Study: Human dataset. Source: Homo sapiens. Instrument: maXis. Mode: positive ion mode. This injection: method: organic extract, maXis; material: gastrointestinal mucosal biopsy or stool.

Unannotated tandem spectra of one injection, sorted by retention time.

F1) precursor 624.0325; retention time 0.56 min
(622.029,100%) (540.004,11%) (477.987,5%) (558.014,4%)

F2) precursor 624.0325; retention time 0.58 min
(622.029,100%) (540.004,13%) (477.988,5%) (558.015,5%)

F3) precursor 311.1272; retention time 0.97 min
(198.043,100%) (216.053,85%) (170.049,38%) (152.038,37%)
(198.093,23%) (281.093,22%) (299.105,22%) (188.060,22%)
(234.064,21%) (159.061,17%) (114.089,14%) (139.008,13%)
(96.079,11%) (307.107,11%)

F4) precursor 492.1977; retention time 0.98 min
(172.043,100%) (190.055,89%) (285.128,65%) (283.131,63%)
(379.114,56%) (303.138,48%) (284.041,46%) (265.122,38%)
(208.065,34%) (266.031,33%) (302.052,25%) (397.125,25%)
(301.143,14%) (191.058,12%)

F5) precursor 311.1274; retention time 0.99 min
(216.055,100%) (198.042,91%) (299.103,40%) (170.048,39%)
(198.095,38%) (159.062,34%) (114.090,33%) (150.054,25%)
(152.038,23%) (186.020,20%) (188.058,16%) (199.045,15%)
(217.060,14%) (234.064,13%)

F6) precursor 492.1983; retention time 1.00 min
(172.044,100%) (190.054,95%) (285.128,82%) (283.132,54%)
(303.138,53%) (284.040,53%) (266.030,49%) (208.066,42%)
(379.114,42%) (302.052,38%) (265.122,34%) (397.125,32%)
(380.112,18%) (170.047,18%)

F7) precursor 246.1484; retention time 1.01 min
(136.072,100%) (151.075,93%) (170.048,84%) (152.037,55%)
(133.064,32%) (160.081,30%) (188.060,29%) (142.070,24%)
(114.090,19%) (153.040,17%) (206.073,13%) (199.115,10%)
(96.078,10%) (190.104,8%)

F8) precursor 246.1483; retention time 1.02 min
(151.075,100%) (136.073,92%) (152.037,73%) (170.048,63%)
(160.081,41%) (188.061,37%) (142.070,27%) (133.066,18%)
(206.068,12%) (114.091,11%) (96.079,9%) (199.113,9%)
(189.071,8%) (221.998,8%)

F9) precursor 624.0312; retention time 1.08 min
(622.029,100%) (540.005,12%) (477.988,6%) (558.016,5%)

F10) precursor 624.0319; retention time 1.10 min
(622.029,100%) (540.005,13%) (477.988,5%) (558.015,4%)

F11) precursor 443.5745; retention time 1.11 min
(300.106,100%) (283.094,55%) (233.042,45%) (282.098,42%)
(214.015,39%) (285.087,33%) (301.107,33%) (281.089,33%)
(232.027,31%) (251.055,30%) (299.105,27%) (328.114,24%)
(329.192,23%) (302.106,22%)

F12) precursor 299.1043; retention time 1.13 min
(151.074,100%) (142.068,60%) (136.063,40%) (152.038,35%)
(114.091,32%) (160.081,28%) (133.062,21%) (216.050,21%)
(188.059,17%) (281.092,16%) (213.005,16%) (232.024,15%)
(170.049,15%) (199.117,14%)

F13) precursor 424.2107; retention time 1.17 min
(198.043,100%) (216.054,84%) (234.064,20%) (311.128,16%)
(170.049,8%) (329.141,8%) (217.057,7%) (199.047,6%)
(312.127,6%) (152.038,5%)

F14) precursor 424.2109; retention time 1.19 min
(198.043,100%) (216.054,90%) (234.064,26%) (311.127,23%)
(170.048,9%) (152.037,8%) (217.057,8%) (199.046,7%)
(329.134,7%) (188.059,7%)

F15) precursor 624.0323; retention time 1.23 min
(622.029,100%) (540.004,13%) (477.987,5%) (558.015,4%)

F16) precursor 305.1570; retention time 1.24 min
(305.157,100%) (170.049,27%) (151.077,20%) (173.866,19%)
(172.045,15%) (268.030,14%) (201.164,14%) (87.028,12%)
(190.050,12%) (217.874,12%) (199.114,12%) (204.982,12%)
(160.086,12%) (123.109,11%)

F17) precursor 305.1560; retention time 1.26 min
(305.155,100%) (193.087,22%) (172.043,19%) (173.134,12%)
(135.115,12%) (206.022,11%) (141.024,11%) (197.896,11%)
(121.102,11%) (198.993,11%) (293.779,11%) (122.974,11%)
(161.132,11%) (240.038,11%)

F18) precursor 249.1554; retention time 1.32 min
(136.072,100%) (115.958,29%) (137.074,16%) (124.085,13%)
(146.069,10%) (133.089,10%) (99.997,9%) (154.891,9%)
(67.943,9%) (161.059,9%) (152.037,8%) (213.042,8%)
(211.100,8%) (137.906,8%)

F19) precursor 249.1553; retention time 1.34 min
(136.072,100%) (137.076,43%) (115.958,22%) (148.177,16%)
(195.104,13%) (160.012,13%) (176.113,13%) (113.963,12%)
(66.960,11%) (149.059,11%) (204.092,11%) (147.098,10%)
(169.013,10%) (155.007,10%)

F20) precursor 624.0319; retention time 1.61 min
(622.028,100%) (540.004,12%) (477.988,5%) (558.014,5%)

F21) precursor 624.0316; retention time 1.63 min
(622.029,100%) (540.004,12%) (477.988,5%) (558.015,4%)

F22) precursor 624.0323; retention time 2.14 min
(622.029,100%) (540.005,13%) (477.988,5%) (558.014,4%)

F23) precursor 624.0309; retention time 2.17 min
(622.029,100%) (540.004,12%) (477.988,5%) (558.015,4%)

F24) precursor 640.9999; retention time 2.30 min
(602.019,100%) (168.002,28%) (290.911,19%) (540.007,18%)
(228.165,17%) (372.796,16%) (350.977,16%) (603.021,16%)
(189.040,16%) (504.242,16%) (513.654,15%) (457.681,15%)
(541.997,15%) (582.007,15%)

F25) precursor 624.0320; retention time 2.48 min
(622.029,100%) (540.005,12%) (477.987,5%)

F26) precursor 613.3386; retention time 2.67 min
(613.337,100%) (311.147,23%) (313.162,20%) (387.201,19%)
(167.083,17%) (227.102,16%) (209.087,16%) (129.101,16%)
(231.040,16%) (130.050,15%) (120.080,15%) (315.202,15%)
(532.161,14%) (136.074,14%)

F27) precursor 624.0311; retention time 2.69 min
(622.029,100%) (540.004,12%) (477.987,5%) (558.014,4%)

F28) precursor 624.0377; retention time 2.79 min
(622.034,100%) (540.009,11%) (477.991,5%)

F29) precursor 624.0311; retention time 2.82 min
(622.028,100%) (540.005,12%) (477.987,5%)

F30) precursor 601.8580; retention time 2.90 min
(133.087,100%) (207.106,71%) (146.093,70%) (387.205,64%)
(177.111,58%) (102.067,48%) (221.145,46%) (124.083,42%)
(177.073,38%) (325.162,38%) (343.169,38%) (187.107,37%)
(199.112,35%) (343.202,35%)

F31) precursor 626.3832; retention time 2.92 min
(623.036,100%) (624.040,36%) (541.012,9%) (478.993,8%)
(476.999,7%) (133.087,6%) (125.993,6%) (102.067,5%)
(540.009,5%) (559.022,5%) (622.034,5%) (331.958,4%)

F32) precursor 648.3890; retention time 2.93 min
(133.087,100%) (144.078,39%) (124.079,33%) (177.114,31%)
(221.139,29%) (201.118,28%) (369.202,21%) (274.025,20%)
(123.050,19%) (365.192,18%) (111.075,18%) (282.184,18%)
(329.193,18%) (493.172,18%)

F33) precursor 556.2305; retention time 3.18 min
(145.060,100%) (249.094,73%) (554.242,68%) (177.031,21%)
(231.043,19%) (250.097,19%) (292.136,15%) (216.114,14%)
(377.152,14%) (173.092,14%) (217.121,12%) (395.161,11%)
(218.058,10%) (274.103,10%)

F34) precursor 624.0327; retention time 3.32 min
(622.028,100%) (540.005,13%) (477.989,5%) (558.014,4%)

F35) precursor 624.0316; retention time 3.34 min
(622.029,100%) (540.004,14%) (477.988,6%) (558.016,5%)

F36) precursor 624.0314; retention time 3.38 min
(622.029,100%) (540.005,13%) (477.989,6%) (558.015,5%)

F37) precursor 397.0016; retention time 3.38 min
(204.032,100%) (220.027,61%) (206.030,17%) (115.960,16%)
(169.061,14%) (267.992,13%) (222.026,11%) (205.036,10%)
(267.119,10%) (109.101,9%) (199.086,8%) (131.065,8%)
(211.042,8%) (191.068,8%)

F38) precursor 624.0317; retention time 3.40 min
(622.028,100%) (540.005,12%) (477.989,5%) (558.016,4%)

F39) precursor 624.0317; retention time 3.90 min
(622.028,100%) (540.005,14%) (477.989,6%) (558.013,5%)

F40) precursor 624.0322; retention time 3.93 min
(622.028,100%) (540.004,13%) (477.988,6%) (558.014,5%)

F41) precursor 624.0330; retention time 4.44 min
(622.029,100%) (540.004,13%) (477.988,6%) (558.015,5%)

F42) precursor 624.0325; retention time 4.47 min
(622.029,100%) (540.004,13%) (477.988,7%) (558.015,4%)

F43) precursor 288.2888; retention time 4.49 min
(288.288,100%) (171.040,19%) (106.085,16%) (225.045,15%)
(227.201,15%) (106.111,12%) (110.975,12%) (183.084,12%)
(197.985,11%) (207.179,11%) (186.043,11%) (193.126,11%)
(120.941,10%) (168.100,10%)

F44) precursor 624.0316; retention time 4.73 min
(622.029,100%) (540.004,13%) (477.988,6%) (558.014,5%)

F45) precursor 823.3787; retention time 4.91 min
(437.195,100%) (438.197,40%) (453.175,20%) (184.070,20%)
(437.110,16%) (567.159,16%) (622.023,15%) (517.260,14%)
(311.928,14%) (560.426,14%) (291.203,13%) (375.083,13%)
(152.057,13%) (258.954,13%)

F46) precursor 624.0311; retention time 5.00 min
(622.029,100%) (540.004,12%) (477.988,6%) (558.015,5%)
(393.970,4%)

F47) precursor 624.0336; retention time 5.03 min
(622.029,100%) (540.004,12%) (477.989,5%) (558.014,4%)

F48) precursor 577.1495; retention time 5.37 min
(311.182,100%) (158.039,90%) (184.076,86%) (457.241,82%)
(104.107,77%) (314.275,74%) (112.991,71%) (429.174,69%)
(447.176,64%) (155.009,62%) (475.239,56%) (210.969,52%)
(147.986,49%) (132.029,48%)

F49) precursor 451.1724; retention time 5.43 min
(451.170,100%) (311.256,48%) (282.276,22%) (184.071,16%)
(99.044,16%) (173.048,10%) (189.051,10%) (265.984,10%)
(309.102,10%) (341.238,10%) (140.066,9%) (151.119,9%)
(253.156,9%) (323.028,8%)

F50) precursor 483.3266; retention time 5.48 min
(184.073,100%) (104.106,26%) (124.999,10%) (185.076,8%)
(299.256,5%) (464.314,5%)

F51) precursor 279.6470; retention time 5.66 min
(184.073,100%) (162.946,47%) (136.931,44%) (104.106,42%)
(180.958,37%) (112.990,34%) (124.999,34%) (118.919,29%)
(154.939,20%) (135.923,19%) (192.957,18%) (198.967,16%)
(210.969,15%) (158.039,13%)

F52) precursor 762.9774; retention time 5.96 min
(184.073,100%) (104.107,35%) (497.339,29%) (339.291,27%)
(496.343,24%) (518.319,21%) (334.965,19%) (186.076,16%)
(340.286,16%) (185.076,14%) (380.198,12%) (736.945,12%)
(177.037,11%) (514.322,11%)

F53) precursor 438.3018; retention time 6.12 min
(266.286,100%) (284.295,33%) (267.288,27%) (438.297,12%)
(155.010,9%) (364.260,7%) (420.286,7%) (285.298,5%)

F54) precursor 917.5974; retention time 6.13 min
(339.289,100%) (480.308,98%) (438.297,64%) (462.297,24%)
(481.311,20%) (340.292,18%) (266.284,15%) (439.300,11%)
(284.294,10%) (419.255,8%) (420.284,8%) (308.294,7%)
(155.010,6%) (463.299,5%)

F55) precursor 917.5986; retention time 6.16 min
(339.289,100%) (480.308,88%) (438.296,55%) (340.292,22%)
(462.297,21%) (481.311,19%) (439.299,15%) (266.284,15%)
(284.294,9%) (420.285,8%) (419.255,8%) (308.293,8%)
(155.009,5%) (463.300,5%)

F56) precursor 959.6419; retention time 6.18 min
(522.355,100%) (523.357,27%) (184.073,21%) (480.343,15%)
(104.106,12%) (524.358,5%) (481.347,4%)

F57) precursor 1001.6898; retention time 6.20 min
(522.355,100%) (480.345,98%) (523.358,25%) (184.073,23%)
(481.347,22%) (104.106,20%) (1001.690,15%) (482.349,5%)
(524.361,5%) (504.344,4%)

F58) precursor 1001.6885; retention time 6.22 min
(522.354,100%) (480.343,65%) (523.356,24%) (184.073,24%)
(481.345,23%) (104.106,15%) (1001.691,8%) (524.359,4%)
(504.341,4%) (482.351,4%)

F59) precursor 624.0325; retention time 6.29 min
(622.029,100%) (540.005,13%) (477.990,6%) (558.015,6%)
(393.969,5%)

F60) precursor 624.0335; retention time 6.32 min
(622.029,100%) (540.005,15%) (477.987,7%) (393.969,5%)
(558.016,5%)

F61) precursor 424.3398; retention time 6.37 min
(424.339,100%) (144.104,29%) (157.050,18%) (161.129,17%)
(147.115,15%) (295.196,13%) (121.029,11%) (151.146,11%)
(109.104,10%) (266.984,10%) (312.125,10%) (172.920,10%)
(201.020,10%) (332.177,10%)

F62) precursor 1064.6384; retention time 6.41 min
(464.313,100%) (465.315,30%) (292.300,15%) (446.301,13%)
(310.310,10%) (293.304,5%) (447.302,5%)

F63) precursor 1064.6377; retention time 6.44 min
(464.311,100%) (465.314,23%) (292.301,20%) (310.310,14%)
(446.301,13%) (173.021,7%) (447.308,7%) (390.278,5%)
(293.305,5%) (142.024,5%) (216.061,4%) (466.315,4%)
(341.302,4%)

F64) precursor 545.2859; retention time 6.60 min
(341.304,100%) (184.073,73%) (477.228,72%) (461.261,69%)
(207.997,30%) (210.967,24%) (195.002,22%) (173.019,20%)
(364.966,20%) (459.216,19%) (136.930,19%) (155.010,19%)
(495.238,15%) (308.942,15%)

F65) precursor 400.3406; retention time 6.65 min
(400.340,100%) (144.098,30%) (341.267,24%) (283.257,19%)
(126.969,18%) (145.103,16%) (184.074,16%) (161.963,13%)
(342.277,13%) (268.923,12%) (239.233,12%) (115.962,12%)
(311.949,11%) (278.104,10%)

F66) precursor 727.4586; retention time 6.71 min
(727.456,100%) (184.073,10%) (339.289,5%) (477.220,5%)
(308.288,4%) (341.297,4%) (155.188,4%) (381.203,3%)
(307.306,3%) (655.831,3%) (351.286,3%) (589.682,3%)
(161.926,3%) (444.778,3%)

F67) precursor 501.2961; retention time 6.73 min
(461.263,100%) (341.303,48%) (477.228,38%) (308.944,20%)
(443.253,19%) (459.216,18%) (290.937,17%) (228.978,13%)
(195.003,12%) (364.971,11%) (342.305,11%) (495.239,10%)
(192.957,10%) (120.966,10%)

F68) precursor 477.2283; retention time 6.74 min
(341.304,100%) (310.309,32%) (155.009,15%) (337.271,10%)
(154.943,8%) (95.083,7%) (98.983,7%) (184.073,7%)
(339.291,7%) (477.224,6%) (443.270,5%) (105.071,5%)
(165.159,5%) (267.263,5%)

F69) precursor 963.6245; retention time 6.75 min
(482.316,100%) (341.299,92%) (464.305,25%) (483.318,21%)
(342.302,18%) (421.263,9%) (465.307,6%) (216.059,6%)
(310.306,5%)

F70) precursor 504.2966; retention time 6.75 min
(461.256,100%) (341.298,39%) (462.257,21%) (194.999,17%)
(342.303,16%) (477.219,14%) (443.243,14%) (504.294,13%)
(290.931,12%) (120.964,10%) (381.290,6%) (463.258,6%)
(459.210,6%) (192.953,6%)

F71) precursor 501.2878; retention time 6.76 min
(461.255,100%) (341.298,53%) (477.220,32%) (194.998,22%)
(136.929,17%) (308.941,15%) (443.246,13%) (290.930,13%)
(459.213,12%) (120.962,11%) (234.906,10%) (478.221,9%)
(228.971,9%) (462.258,9%)

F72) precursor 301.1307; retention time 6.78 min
(136.926,100%) (192.949,53%) (184.066,45%) (154.935,41%)
(228.968,29%) (210.961,27%) (118.917,22%) (172.947,19%)
(180.953,16%) (162.941,14%) (112.989,14%) (198.958,13%)
(246.978,12%) (130.021,12%)

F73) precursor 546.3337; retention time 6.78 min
(487.262,100%) (104.103,21%) (488.266,21%) (146.976,19%)
(341.293,17%) (546.334,13%) (342.293,5%) (489.264,4%)

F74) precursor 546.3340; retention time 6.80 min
(487.263,100%) (104.103,27%) (488.265,24%) (146.976,21%)
(341.293,18%) (546.333,17%) (489.268,5%)

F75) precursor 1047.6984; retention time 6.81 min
(524.353,100%) (525.356,24%) (184.067,20%) (104.103,11%)
(1047.698,10%) (506.342,4%)

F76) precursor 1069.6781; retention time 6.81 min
(546.333,100%) (487.263,34%) (104.103,32%) (547.338,30%)
(1069.677,14%) (524.351,9%) (488.265,9%) (548.340,5%)

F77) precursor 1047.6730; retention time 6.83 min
(524.340,100%) (525.342,28%) (184.063,25%) (104.100,15%)
(1047.672,9%) (506.330,5%) (526.344,5%)

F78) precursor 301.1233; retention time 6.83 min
(184.062,100%) (162.936,55%) (124.994,54%) (180.945,41%)
(104.100,35%) (112.982,34%) (210.954,32%) (118.912,32%)
(136.922,32%) (185.063,32%) (166.050,29%) (301.121,28%)
(192.945,28%) (167.031,21%)

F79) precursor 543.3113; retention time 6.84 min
(487.250,100%) (104.100,36%) (341.284,19%) (146.972,17%)
(488.252,10%) (506.329,9%) (443.221,7%) (184.063,5%)
(162.936,5%) (513.775,5%)

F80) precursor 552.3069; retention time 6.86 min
(367.304,100%) (184.064,52%) (368.306,46%) (380.298,25%)
(155.003,24%) (173.014,24%) (293.269,23%) (121.095,14%)
(98.979,12%) (109.096,11%) (369.308,9%) (277.203,9%)
(104.100,8%) (106.045,8%)

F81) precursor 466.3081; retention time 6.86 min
(294.302,100%) (463.283,69%) (464.285,69%) (312.311,31%)
(295.306,20%) (466.310,9%) (339.277,8%) (310.300,8%)
(392.276,7%) (313.316,7%) (464.221,6%) (199.084,6%)
(173.017,6%) (184.060,5%)

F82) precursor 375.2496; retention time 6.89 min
(375.250,100%) (249.110,11%) (209.048,10%) (227.056,8%)
(136.931,6%) (289.036,6%) (189.180,5%) (191.148,5%)
(263.178,5%) (370.865,5%) (163.017,5%) (171.081,5%)
(269.181,5%) (133.103,5%)

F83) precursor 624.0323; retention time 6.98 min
(622.029,100%) (540.005,14%) (477.989,5%) (558.016,5%)

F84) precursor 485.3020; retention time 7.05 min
(445.267,100%) (176.991,36%) (294.314,34%) (136.931,31%)
(192.956,21%) (461.235,19%) (210.968,17%) (312.325,17%)
(290.935,17%) (479.242,16%) (308.943,15%) (172.952,14%)
(443.219,13%) (346.959,13%)

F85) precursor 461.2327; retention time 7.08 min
(294.314,100%) (121.064,41%) (372.306,34%) (136.932,34%)
(314.162,32%) (260.034,31%) (284.999,31%) (247.083,30%)
(137.974,29%) (155.012,29%) (346.256,29%) (156.078,28%)
(179.181,28%) (225.104,28%)

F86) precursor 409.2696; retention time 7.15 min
(112.999,100%) (169.026,96%) (264.269,13%) (94.989,12%)
(184.071,9%) (107.087,8%) (170.030,8%) (95.090,6%)
(123.120,6%) (136.928,6%) (277.121,6%) (240.923,5%)
(147.110,5%) (395.389,5%)

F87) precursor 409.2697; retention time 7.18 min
(169.025,100%) (112.999,75%) (184.071,21%) (264.267,13%)
(133.064,11%) (339.216,7%) (265.273,7%) (170.031,6%)
(73.922,6%) (327.843,5%) (110.031,5%) (243.065,5%)
(94.985,5%) (139.015,5%)

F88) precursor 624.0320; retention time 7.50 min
(622.028,100%) (540.005,14%) (477.988,6%) (558.016,4%)

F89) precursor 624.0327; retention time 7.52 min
(622.029,100%) (540.005,13%) (477.989,5%) (558.016,5%)

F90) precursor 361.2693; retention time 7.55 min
(361.272,100%) (353.353,22%) (159.119,20%) (151.112,18%)
(302.829,17%) (324.367,17%) (127.012,16%) (253.156,16%)
(276.050,16%) (277.091,16%) (157.103,16%) (167.001,16%)
(184.202,15%) (166.165,15%)

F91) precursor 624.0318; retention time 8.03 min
(622.029,100%) (540.005,14%) (558.015,7%) (477.989,6%)
(393.969,4%)
